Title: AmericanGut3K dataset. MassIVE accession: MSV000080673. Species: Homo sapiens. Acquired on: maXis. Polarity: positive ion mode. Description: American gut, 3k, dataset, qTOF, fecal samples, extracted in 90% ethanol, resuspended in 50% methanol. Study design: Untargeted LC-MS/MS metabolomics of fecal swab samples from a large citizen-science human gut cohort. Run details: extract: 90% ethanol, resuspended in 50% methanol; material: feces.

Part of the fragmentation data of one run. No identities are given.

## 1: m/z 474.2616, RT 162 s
m=460.2833 i=143
m=459.2804 i=999
m=415.2521 i=31
m=265.1630 i=31
m=221.1381 i=70
m=177.1117 i=187
m=133.0858 i=394
m=103.0382 i=23
m=89.0594 i=389
m=87.0440 i=24

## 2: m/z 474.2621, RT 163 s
m=460.2834 i=142
m=459.2797 i=999
m=415.2540 i=32
m=265.1642 i=36
m=221.1383 i=54
m=177.1119 i=189
m=133.0856 i=412
m=103.0390 i=40
m=89.0595 i=373
m=87.0440 i=29

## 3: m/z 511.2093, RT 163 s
m=511.2119 i=999
m=509.2210 i=188
m=508.2108 i=83
m=453.2097 i=57
m=438.1731 i=74
m=436.3705 i=76
m=423.1617 i=67
m=346.7068 i=67
m=189.0426 i=112
m=177.1049 i=62

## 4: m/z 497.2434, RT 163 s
m=497.2366 i=115
m=495.2409 i=999
m=438.2383 i=34
m=437.2361 i=134

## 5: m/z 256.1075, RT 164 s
m=256.1067 i=999
m=239.1542 i=174
m=230.2458 i=127
m=205.0910 i=219
m=183.0774 i=247
m=169.0740 i=120
m=155.0640 i=117
m=150.0597 i=108
m=145.0208 i=114
m=140.1442 i=136

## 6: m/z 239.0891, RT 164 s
m=239.0891 i=999
m=234.9804 i=62
m=220.0977 i=69
m=208.0787 i=82
m=199.0217 i=71
m=195.0649 i=62
m=151.0950 i=62
m=147.1246 i=57
m=114.0535 i=94
m=90.0948 i=107

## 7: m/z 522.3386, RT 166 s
m=522.3374 i=51
m=520.3329 i=942
m=505.3127 i=47
m=504.3098 i=209
m=503.3065 i=999
m=221.1391 i=66
m=177.1123 i=218
m=133.0858 i=545
m=89.0595 i=498
m=87.0437 i=41

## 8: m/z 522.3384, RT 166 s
m=522.3384 i=54
m=520.3331 i=952
m=505.3115 i=51
m=504.3097 i=216
m=503.3065 i=999
m=265.1650 i=47
m=221.1383 i=77
m=177.1123 i=219
m=133.0857 i=450
m=89.0595 i=444

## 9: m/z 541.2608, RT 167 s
m=541.2632 i=999
m=539.2686 i=454
m=503.0967 i=10
m=481.2624 i=84
m=289.0556 i=9
m=287.1465 i=14
m=247.1183 i=9
m=239.1524 i=12
m=133.0905 i=9
m=120.0858 i=9

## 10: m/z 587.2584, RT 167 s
m=585.3142 i=80
m=542.2528 i=212
m=541.2548 i=999
m=497.2330 i=125
m=409.1732 i=87
m=321.1263 i=115
m=277.0938 i=155
m=251.0816 i=174
m=233.0691 i=123
m=207.0511 i=95

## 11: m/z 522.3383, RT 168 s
m=522.3375 i=52
m=520.3324 i=954
m=505.3102 i=46
m=504.3100 i=206
m=503.3063 i=999
m=265.1638 i=37
m=221.1387 i=66
m=177.1120 i=206
m=133.0857 i=472
m=89.0595 i=463

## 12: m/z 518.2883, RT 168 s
m=504.3091 i=160
m=503.3062 i=999
m=459.2789 i=29
m=265.1633 i=30
m=221.1376 i=49
m=177.1118 i=198
m=133.0858 i=420
m=103.0382 i=33
m=89.0595 i=403
m=87.0438 i=31

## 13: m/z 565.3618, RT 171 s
m=565.3624 i=431
m=549.3384 i=61
m=548.3348 i=262
m=547.3319 i=999
m=265.1648 i=45
m=221.1378 i=62
m=177.1117 i=195
m=133.0856 i=488
m=89.0596 i=397
m=87.0436 i=46

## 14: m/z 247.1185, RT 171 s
m=231.1033 i=39
m=230.0935 i=327
m=228.1682 i=31
m=205.1153 i=45
m=204.1157 i=278
m=188.0904 i=195
m=187.0861 i=999
m=159.0913 i=310
m=148.1144 i=31
m=130.0670 i=33

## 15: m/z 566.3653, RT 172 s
m=566.3658 i=60
m=564.3588 i=999
m=549.3385 i=43
m=548.3355 i=165
m=547.3321 i=680
m=265.1638 i=35
m=221.1381 i=52
m=177.1118 i=155
m=133.0856 i=320
m=89.0594 i=299

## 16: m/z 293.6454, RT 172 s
m=277.0949 i=489
m=271.1304 i=999
m=251.0808 i=809
m=249.1163 i=553
m=233.0693 i=389
m=207.0529 i=323
m=196.0852 i=282
m=183.0785 i=287
m=163.0270 i=247
m=161.0653 i=297

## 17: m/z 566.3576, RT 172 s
m=566.3643 i=58
m=564.3592 i=999
m=549.3383 i=41
m=548.3354 i=174
m=547.3321 i=681
m=265.1644 i=31
m=221.1382 i=50
m=177.1120 i=150
m=133.0857 i=319
m=89.0596 i=276

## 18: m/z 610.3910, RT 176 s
m=610.3903 i=63
m=608.3852 i=999
m=593.3633 i=25
m=592.3618 i=131
m=591.3588 i=448
m=221.1383 i=33
m=177.1124 i=112
m=133.0858 i=244
m=89.0595 i=225
m=87.0440 i=25

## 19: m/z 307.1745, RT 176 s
m=307.1711 i=315
m=221.1426 i=179
m=188.0978 i=126
m=177.1106 i=261
m=166.0909 i=586
m=144.0775 i=492
m=133.0851 i=594
m=102.0705 i=153
m=90.0629 i=201
m=89.0599 i=999

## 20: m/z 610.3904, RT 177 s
m=610.3907 i=69
m=608.3855 i=999
m=593.3650 i=30
m=592.3619 i=121
m=591.3589 i=479
m=221.1382 i=37
m=177.1122 i=113
m=133.0858 i=266
m=89.0595 i=229
m=87.0437 i=21

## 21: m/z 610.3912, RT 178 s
m=610.3891 i=57
m=608.3857 i=999
m=593.3649 i=25
m=592.3607 i=117
m=591.3590 i=447
m=221.1379 i=31
m=177.1119 i=96
m=133.0857 i=235
m=89.0596 i=199
m=87.0438 i=19

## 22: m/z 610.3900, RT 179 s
m=610.3896 i=71
m=608.3854 i=999
m=592.3624 i=139
m=591.3587 i=478
m=221.1382 i=27
m=177.1118 i=131
m=134.0900 i=30
m=133.0858 i=326
m=89.0597 i=324
m=87.0432 i=28

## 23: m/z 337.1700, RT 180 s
m=337.1700 i=999
m=329.1894 i=78
m=315.1554 i=83
m=233.0709 i=54
m=207.0537 i=68
m=177.1129 i=57
m=166.0902 i=65
m=144.0784 i=60
m=133.0850 i=147
m=89.0595 i=151

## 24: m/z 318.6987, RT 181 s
m=221.1388 i=69
m=177.1120 i=366
m=164.1044 i=65
m=155.0995 i=230
m=146.0944 i=96
m=133.0855 i=905
m=124.0807 i=200
m=102.0669 i=220
m=89.0595 i=999
m=80.0539 i=173

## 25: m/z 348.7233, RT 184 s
m=340.2126 i=157
m=243.1537 i=86
m=221.1387 i=191
m=199.1257 i=162
m=177.1118 i=624
m=155.0995 i=285
m=133.0856 i=999
m=124.0800 i=123
m=102.0683 i=121
m=89.0595 i=940

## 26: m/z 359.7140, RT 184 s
m=351.7025 i=163
m=351.2037 i=404
m=337.1701 i=199
m=210.1168 i=277
m=188.1033 i=367
m=177.1119 i=367
m=166.0904 i=432
m=144.0775 i=431
m=133.0855 i=735
m=89.0597 i=999

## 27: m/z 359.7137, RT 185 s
m=351.2018 i=355
m=340.7152 i=170
m=337.1688 i=171
m=210.1164 i=204
m=188.1030 i=342
m=177.1134 i=327
m=166.0905 i=606
m=144.0765 i=433
m=133.0854 i=757
m=89.0594 i=999

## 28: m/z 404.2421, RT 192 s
m=395.7297 i=228
m=395.2262 i=401
m=232.1310 i=231
m=210.1160 i=251
m=188.1024 i=358
m=177.1124 i=387
m=166.0898 i=312
m=144.0767 i=219
m=133.0852 i=614
m=89.0593 i=999

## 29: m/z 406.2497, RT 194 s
m=221.1392 i=189
m=199.1253 i=200
m=177.1133 i=486
m=155.0987 i=253
m=133.0856 i=969
m=124.0807 i=185
m=102.0679 i=202
m=89.0596 i=999
m=87.0450 i=122
m=80.0545 i=185

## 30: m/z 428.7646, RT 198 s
m=221.1380 i=304
m=199.1257 i=282
m=177.1119 i=652
m=155.0988 i=462
m=133.0852 i=999
m=124.0799 i=212
m=102.0687 i=210
m=89.0592 i=988
m=87.0454 i=223
m=80.0548 i=242

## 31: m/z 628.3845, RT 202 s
m=622.8594 i=457
m=622.3417 i=999
m=620.8726 i=387
m=620.3748 i=725
m=619.8690 i=767
m=611.8538 i=546
m=611.3528 i=590
m=177.1112 i=322
m=133.0854 i=912
m=89.0588 i=479

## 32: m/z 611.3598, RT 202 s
m=611.3605 i=194
m=608.3153 i=194
m=601.3329 i=224
m=327.1931 i=214
m=294.1700 i=197
m=177.1141 i=635
m=134.0893 i=199
m=133.0857 i=999
m=89.0594 i=857
m=87.0420 i=214

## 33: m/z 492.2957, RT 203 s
m=483.7859 i=337
m=483.2782 i=397
m=481.3039 i=170
m=472.7893 i=248
m=221.1382 i=365
m=188.1020 i=216
m=177.1118 i=447
m=144.0795 i=169
m=133.0855 i=999
m=89.0595 i=933

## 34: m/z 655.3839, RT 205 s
m=655.3745 i=672
m=653.3582 i=230
m=652.8461 i=392
m=652.3461 i=354
m=644.8641 i=351
m=644.3632 i=364
m=331.1736 i=200
m=177.1124 i=302
m=133.0858 i=999
m=89.0599 i=760

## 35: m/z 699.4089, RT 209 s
m=697.3961 i=455
m=696.8808 i=494
m=688.8843 i=472
m=688.3936 i=750
m=481.2606 i=316
m=265.1630 i=295
m=177.1102 i=594
m=133.0853 i=999
m=89.0608 i=919
m=87.0431 i=353

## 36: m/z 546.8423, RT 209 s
m=546.8433 i=155
m=545.2866 i=110
m=265.1641 i=122
m=221.1383 i=299
m=199.1252 i=208
m=177.1124 i=584
m=134.0894 i=108
m=133.0856 i=999
m=89.0592 i=854
m=87.0426 i=146

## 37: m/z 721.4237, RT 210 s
m=719.4059 i=418
m=718.9062 i=422
m=718.3849 i=380
m=710.9116 i=221
m=710.4037 i=369
m=437.2360 i=246
m=393.2128 i=233
m=177.1105 i=498
m=133.0858 i=999
m=89.0594 i=639

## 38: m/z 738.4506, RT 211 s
m=738.4406 i=509
m=732.9169 i=320
m=732.4142 i=550
m=730.9373 i=306
m=730.4327 i=559
m=729.9387 i=736
m=481.2649 i=240
m=177.1121 i=571
m=133.0850 i=999
m=89.0598 i=695

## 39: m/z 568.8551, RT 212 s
m=568.8603 i=184
m=567.3022 i=177
m=560.3444 i=104
m=265.1640 i=215
m=243.1532 i=195
m=221.1383 i=206
m=177.1126 i=301
m=133.0856 i=999
m=89.0584 i=674
m=87.0433 i=123

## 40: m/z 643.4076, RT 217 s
m=643.4066 i=915
m=637.3766 i=189
m=635.3984 i=287
m=634.8951 i=388
m=265.1641 i=136
m=221.1383 i=227
m=177.1120 i=408
m=144.0776 i=238
m=133.0858 i=600
m=89.0590 i=999

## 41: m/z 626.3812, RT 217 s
m=624.0399 i=403
m=623.8658 i=86
m=623.0335 i=999
m=622.0315 i=62
m=541.0084 i=77
m=265.1653 i=75
m=221.1386 i=62
m=177.1109 i=193
m=133.0857 i=200
m=89.0596 i=222

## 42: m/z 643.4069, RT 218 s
m=643.4048 i=999
m=637.3813 i=276
m=635.3965 i=438
m=634.8980 i=548
m=310.2013 i=146
m=265.1654 i=146
m=177.1137 i=335
m=155.1007 i=200
m=133.0855 i=944
m=89.0588 i=828

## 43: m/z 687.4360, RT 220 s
m=687.4367 i=965
m=681.3940 i=115
m=679.9288 i=104
m=679.4307 i=442
m=678.9222 i=438
m=177.1121 i=463
m=133.0856 i=999
m=124.0818 i=96
m=117.0920 i=70
m=89.0602 i=594

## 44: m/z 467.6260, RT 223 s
m=453.2692 i=465
m=435.2576 i=479
m=303.1845 i=126
m=221.1394 i=225
m=215.1273 i=999
m=177.1130 i=338
m=155.0964 i=134
m=133.0858 i=598
m=111.0735 i=138
m=89.0603 i=401

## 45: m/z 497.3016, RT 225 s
m=480.2659 i=302
m=479.2664 i=958
m=461.2519 i=481
m=425.2321 i=228
m=215.1285 i=999
m=177.1130 i=403
m=166.0901 i=251
m=133.0853 i=617
m=124.0790 i=201
m=89.0586 i=537

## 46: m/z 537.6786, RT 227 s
m=243.1550 i=208
m=215.1273 i=590
m=210.1163 i=241
m=199.1281 i=180
m=177.1117 i=391
m=166.0919 i=193
m=144.0763 i=197
m=133.0848 i=999
m=124.0833 i=208
m=89.0599 i=558

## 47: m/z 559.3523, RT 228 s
m=559.3528 i=151
m=542.3312 i=64
m=541.3227 i=198
m=524.3132 i=60
m=523.3106 i=150
m=303.1798 i=119
m=259.1535 i=113
m=216.1320 i=123
m=215.1277 i=999
m=133.0849 i=65

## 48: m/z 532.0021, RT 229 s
m=221.1376 i=492
m=216.1331 i=245
m=177.1133 i=522
m=155.0969 i=262
m=146.0949 i=199
m=133.0848 i=721
m=131.0737 i=210
m=124.0815 i=415
m=89.0596 i=999
m=80.0557 i=149

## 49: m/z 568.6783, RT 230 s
m=566.3134 i=224
m=221.1376 i=232
m=215.1274 i=301
m=188.1054 i=181
m=177.1102 i=342
m=166.0953 i=284
m=144.0793 i=150
m=133.0867 i=999
m=124.0826 i=188
m=89.0598 i=620

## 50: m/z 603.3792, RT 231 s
m=603.3788 i=228
m=585.3486 i=213
m=567.3365 i=222
m=303.1797 i=132
m=259.1536 i=128
m=216.1317 i=165
m=215.1281 i=999
m=197.1153 i=76
m=133.0849 i=93
m=89.0595 i=71

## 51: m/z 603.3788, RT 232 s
m=603.3807 i=207
m=586.3499 i=53
m=585.3489 i=158
m=567.3412 i=102
m=303.1797 i=107
m=259.1538 i=146
m=216.1314 i=114
m=215.1282 i=999
m=133.0856 i=72
m=89.0599 i=60

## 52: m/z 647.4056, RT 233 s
m=647.4031 i=231
m=630.3851 i=50
m=629.3743 i=182
m=611.3685 i=95
m=303.1817 i=119
m=259.1550 i=189
m=216.1313 i=181
m=215.1275 i=999
m=133.0847 i=132
m=89.0594 i=107

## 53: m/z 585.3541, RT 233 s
m=577.6761 i=263
m=567.3343 i=444
m=216.1297 i=251
m=215.1254 i=990
m=199.1291 i=456
m=177.1124 i=557
m=155.1011 i=308
m=133.0848 i=982
m=89.0600 i=999
m=87.0414 i=263

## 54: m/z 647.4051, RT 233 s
m=647.4041 i=247
m=629.3765 i=120
m=611.3635 i=111
m=347.2078 i=95
m=303.1779 i=77
m=259.1534 i=139
m=216.1313 i=100
m=215.1282 i=999
m=133.0857 i=86
m=89.0592 i=85

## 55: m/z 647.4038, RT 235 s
m=647.4013 i=238
m=629.3790 i=104
m=611.3638 i=106
m=303.1747 i=81
m=259.1550 i=280
m=216.1325 i=125
m=215.1286 i=999
m=197.1153 i=117
m=133.0851 i=68
m=89.0597 i=118

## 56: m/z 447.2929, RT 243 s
m=447.2978 i=999
m=445.2489 i=48
m=427.7453 i=75
m=427.2480 i=113
m=385.0924 i=57
m=215.1261 i=114
m=142.9429 i=53
m=133.0844 i=63
m=125.0983 i=82
m=97.1026 i=54

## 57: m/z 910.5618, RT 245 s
m=910.5658 i=502
m=908.4113 i=122
m=760.9039 i=119
m=714.7325 i=108
m=326.8111 i=95
m=259.1537 i=278
m=224.0770 i=95
m=216.1286 i=108
m=215.1301 i=999
m=125.1003 i=111

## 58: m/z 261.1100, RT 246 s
m=261.1138 i=999
m=255.0349 i=90
m=234.1257 i=143
m=231.0288 i=126
m=225.2015 i=98
m=166.0380 i=104
m=165.1641 i=123
m=155.0700 i=123
m=125.0008 i=76
m=79.0101 i=76

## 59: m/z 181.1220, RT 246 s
m=181.1238 i=999
m=177.0001 i=85
m=166.0679 i=79
m=163.1118 i=104
m=136.1172 i=68
m=133.1005 i=96
m=131.0814 i=59
m=129.9783 i=82
m=128.0623 i=51
m=123.0790 i=181

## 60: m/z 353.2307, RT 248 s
m=353.2293 i=999
m=336.1280 i=120
m=330.2789 i=116
m=305.1299 i=126
m=254.9531 i=101
m=252.1418 i=132
m=212.2057 i=123
m=168.0925 i=107
m=133.0813 i=101
m=86.0967 i=107

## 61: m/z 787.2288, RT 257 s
m=243.1493 i=111
m=221.1430 i=173
m=177.1108 i=343
m=175.0965 i=118
m=155.0988 i=118
m=133.0853 i=999
m=124.0787 i=194
m=102.0674 i=165
m=89.0609 i=449
m=87.0438 i=236

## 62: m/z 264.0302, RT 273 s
m=264.0312 i=326
m=255.0259 i=999
m=245.1264 i=178
m=243.7393 i=148
m=236.9065 i=148
m=231.9536 i=178
m=225.0493 i=148
m=216.0696 i=148
m=202.0515 i=158
m=187.0509 i=163

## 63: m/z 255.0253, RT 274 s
m=255.0228 i=605
m=253.0255 i=999
m=244.0201 i=631
m=239.1537 i=749
m=237.1251 i=526
m=219.1288 i=539
m=217.0748 i=434
m=197.0319 i=473
m=195.0208 i=657
m=190.0372 i=486

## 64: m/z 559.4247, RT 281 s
m=559.4322 i=212
m=542.3953 i=383
m=541.3940 i=745
m=525.3203 i=212
m=367.2773 i=200
m=291.2093 i=246
m=277.2258 i=204
m=233.1771 i=341
m=175.1301 i=512
m=117.0903 i=999

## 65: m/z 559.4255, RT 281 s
m=559.4236 i=475
m=557.3069 i=709
m=542.4041 i=508
m=541.3941 i=999
m=541.3439 i=467
m=425.3134 i=516
m=175.1339 i=902
m=153.0925 i=403
m=133.0853 i=596
m=117.0904 i=725

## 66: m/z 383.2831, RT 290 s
m=366.2553 i=20
m=365.2525 i=113
m=172.1423 i=113
m=171.1381 i=999

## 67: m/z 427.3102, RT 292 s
m=427.3096 i=23
m=411.2841 i=11
m=410.2831 i=54
m=409.2800 i=146
m=177.1120 i=12
m=173.1440 i=15
m=172.1416 i=129
m=171.1378 i=999
m=133.0869 i=17
m=89.0594 i=18

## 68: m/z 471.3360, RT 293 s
m=471.3343 i=36
m=454.3106 i=65
m=453.3061 i=165
m=221.1397 i=12
m=177.1121 i=13
m=173.1444 i=12
m=172.1409 i=94
m=171.1381 i=999
m=133.0853 i=34
m=89.0589 i=35

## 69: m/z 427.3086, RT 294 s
m=410.2828 i=50
m=409.2813 i=127
m=172.1412 i=110
m=171.1384 i=999
m=133.0847 i=26
m=89.0612 i=24

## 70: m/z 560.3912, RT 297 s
m=560.3883 i=33
m=558.3845 i=548
m=542.3632 i=71
m=541.3582 i=227
m=215.1652 i=12
m=177.1120 i=30
m=172.1415 i=111
m=171.1379 i=999
m=133.0855 i=56
m=89.0592 i=45

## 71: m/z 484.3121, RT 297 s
m=484.3052 i=149
m=468.2967 i=40
m=467.2834 i=99
m=424.3083 i=26
m=286.7052 i=24
m=172.1418 i=100
m=171.1382 i=999
m=127.1185 i=28
m=103.0400 i=65
m=89.0576 i=31

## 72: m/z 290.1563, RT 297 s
m=290.1585 i=999
m=277.0937 i=161
m=251.0818 i=213
m=242.2476 i=206
m=233.0683 i=186
m=227.1055 i=109
m=207.0530 i=130
m=196.0887 i=144
m=189.0415 i=85
m=171.1408 i=251

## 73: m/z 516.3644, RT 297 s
m=514.3589 i=236
m=498.3342 i=60
m=497.3320 i=189
m=303.2168 i=11
m=215.1648 i=11
m=177.1124 i=27
m=172.1414 i=96
m=171.1380 i=999
m=133.0859 i=43
m=89.0594 i=47

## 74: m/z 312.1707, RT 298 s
m=312.1692 i=999
m=251.0811 i=262
m=249.1116 i=157
m=233.0703 i=166
m=207.0532 i=281
m=205.0933 i=145
m=196.0864 i=201
m=174.0733 i=285
m=171.1380 i=133
m=161.0638 i=201

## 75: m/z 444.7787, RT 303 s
m=428.2901 i=58
m=427.2855 i=239
m=411.2839 i=50
m=285.1873 i=59
m=177.1116 i=62
m=173.1451 i=59
m=172.1402 i=129
m=171.1378 i=999
m=133.0874 i=76
m=89.0597 i=83

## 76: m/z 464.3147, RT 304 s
m=462.3213 i=100
m=427.2855 i=272
m=416.1592 i=70
m=391.1482 i=81
m=265.1804 i=68
m=177.1122 i=115
m=172.1425 i=163
m=171.1380 i=999
m=133.0875 i=107
m=127.1106 i=139

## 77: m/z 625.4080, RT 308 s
m=623.0328 i=249
m=622.0289 i=999
m=558.0157 i=34
m=540.0056 i=81
m=477.9859 i=35
m=412.2544 i=94
m=411.2507 i=293
m=267.9428 i=34
m=247.9329 i=39
m=245.9368 i=42

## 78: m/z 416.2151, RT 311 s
m=416.2211 i=32
m=391.1409 i=33
m=136.0880 i=21
m=135.0800 i=152
m=133.0657 i=22
m=120.0891 i=175
m=119.0854 i=999
m=117.0677 i=28
m=107.0851 i=26
m=91.0554 i=22

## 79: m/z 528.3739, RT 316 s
m=528.3777 i=254
m=526.3816 i=216
m=512.3682 i=121
m=511.3359 i=353
m=487.0334 i=127
m=453.2502 i=114
m=345.2127 i=114
m=186.1557 i=278
m=185.1539 i=999
m=142.0244 i=167

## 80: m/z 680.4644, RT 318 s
m=680.4631 i=999
m=678.8000 i=72
m=677.4080 i=81
m=595.3405 i=63
m=367.2084 i=60
m=353.1788 i=60
m=335.1677 i=135
m=301.1722 i=81
m=199.1261 i=75
m=95.0866 i=76

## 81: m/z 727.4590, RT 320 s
m=724.3262 i=123
m=434.2877 i=107
m=433.2903 i=208
m=417.2832 i=90
m=416.2875 i=504
m=415.2785 i=999
m=411.3345 i=92
m=357.2829 i=203
m=323.2590 i=268
m=321.2431 i=116

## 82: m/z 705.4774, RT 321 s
m=582.2635 i=74
m=375.3028 i=128
m=374.2766 i=71
m=373.2728 i=151
m=358.2824 i=151
m=357.2789 i=999
m=356.2664 i=91
m=355.2618 i=181
m=244.1805 i=72
m=175.1493 i=116

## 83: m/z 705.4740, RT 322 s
m=374.2740 i=202
m=373.2762 i=652
m=359.2905 i=127
m=358.2870 i=232
m=357.2786 i=999
m=356.2684 i=386
m=355.2626 i=733
m=339.2578 i=138
m=337.2546 i=218
m=227.1465 i=134

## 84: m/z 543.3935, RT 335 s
m=543.3931 i=81
m=526.3672 i=55
m=525.3638 i=169
m=201.1754 i=11
m=200.1731 i=125
m=199.1696 i=999
m=177.1125 i=20
m=133.0864 i=41
m=89.0596 i=41

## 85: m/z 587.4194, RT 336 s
m=587.4196 i=107
m=570.3921 i=42
m=569.3907 i=118
m=200.1729 i=119
m=199.1693 i=999
m=177.1134 i=19
m=133.0858 i=53
m=89.0594 i=44

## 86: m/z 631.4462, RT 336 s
m=631.4469 i=128
m=614.4200 i=32
m=613.4157 i=93
m=243.1974 i=10
m=201.1770 i=13
m=200.1730 i=116
m=199.1696 i=999
m=177.1130 i=22
m=133.0858 i=55
m=89.0594 i=58

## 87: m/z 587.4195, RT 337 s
m=587.4185 i=128
m=571.3958 i=13
m=570.3948 i=48
m=569.3892 i=156
m=221.1378 i=12
m=200.1728 i=128
m=199.1697 i=999
m=177.1125 i=23
m=133.0858 i=60
m=89.0597 i=40

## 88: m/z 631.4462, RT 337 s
m=631.4457 i=141
m=614.4182 i=43
m=613.4152 i=102
m=201.1764 i=14
m=200.1731 i=129
m=199.1694 i=999
m=177.1121 i=21
m=133.0852 i=64
m=89.0594 i=46

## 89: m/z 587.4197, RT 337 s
m=587.4175 i=101
m=571.3973 i=11
m=570.3939 i=41
m=569.3904 i=130
m=200.1730 i=120
m=199.1695 i=999
m=177.1106 i=20
m=133.0852 i=50
m=89.0594 i=40

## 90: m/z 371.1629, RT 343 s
m=371.1616 i=999
m=369.1664 i=152
m=309.1950 i=118
m=223.1568 i=142
m=217.1034 i=118
m=203.1825 i=93
m=165.0537 i=84
m=160.0150 i=105
m=136.1237 i=96
m=108.0928 i=130

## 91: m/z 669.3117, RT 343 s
m=669.3135 i=999
m=667.3376 i=289
m=609.2833 i=376
m=549.2595 i=185
m=367.2339 i=87
m=281.2469 i=100
m=227.1796 i=185
m=133.0879 i=137
m=130.0726 i=97
m=89.0580 i=225

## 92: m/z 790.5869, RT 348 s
m=790.5936 i=999
m=788.3367 i=278
m=693.4803 i=294
m=503.3134 i=369
m=454.2874 i=390
m=385.1703 i=305
m=313.2698 i=401
m=176.1405 i=251
m=133.0876 i=417
m=117.0885 i=700

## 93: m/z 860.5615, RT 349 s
m=860.5542 i=511
m=858.5282 i=105
m=858.4252 i=108
m=650.4602 i=86
m=454.3017 i=118
m=303.2145 i=101
m=281.2480 i=158
m=215.1264 i=455
m=172.1413 i=90
m=171.1375 i=999

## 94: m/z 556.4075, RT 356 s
m=556.4130 i=536
m=540.3860 i=122
m=539.3732 i=188
m=373.2418 i=65
m=214.1913 i=199
m=213.1830 i=999
m=177.1143 i=101
m=161.1140 i=66
m=133.0834 i=101
m=89.0593 i=167

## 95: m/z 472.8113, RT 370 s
m=472.8063 i=19
m=464.7950 i=19
m=464.2975 i=21
m=228.2038 i=117
m=227.2010 i=999
m=188.1026 i=24
m=183.1755 i=64
m=177.1124 i=50
m=133.0854 i=90
m=89.0597 i=102

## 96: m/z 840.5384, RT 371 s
m=840.5386 i=999
m=838.0064 i=16
m=837.5926 i=31
m=837.5046 i=25
m=836.5851 i=66
m=639.3520 i=25
m=229.2075 i=24
m=228.2043 i=70
m=227.2009 i=98
m=133.0868 i=20

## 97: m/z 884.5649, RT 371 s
m=884.5647 i=999
m=881.6173 i=45
m=881.5262 i=27
m=880.6136 i=82
m=683.3796 i=22
m=229.2092 i=20
m=228.2027 i=90
m=227.2013 i=159
m=133.0856 i=22
m=89.0592 i=20

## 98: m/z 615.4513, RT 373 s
m=615.4510 i=184
m=599.4260 i=13
m=598.4234 i=54
m=597.4207 i=173
m=229.2061 i=13
m=228.2041 i=150
m=227.2009 i=999
m=177.1122 i=27
m=133.0861 i=52
m=89.0597 i=44

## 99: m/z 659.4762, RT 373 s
m=659.4783 i=148
m=642.4517 i=36
m=641.4470 i=89
m=229.2066 i=16
m=228.2042 i=150
m=227.2009 i=999
m=177.1124 i=21
m=133.0860 i=53
m=89.0597 i=46

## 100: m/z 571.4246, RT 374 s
m=571.4247 i=91
m=554.3987 i=43
m=553.3948 i=135
m=229.2061 i=17
m=228.2045 i=148
m=227.2009 i=999
m=177.1127 i=20
m=133.0858 i=40
m=89.0596 i=39
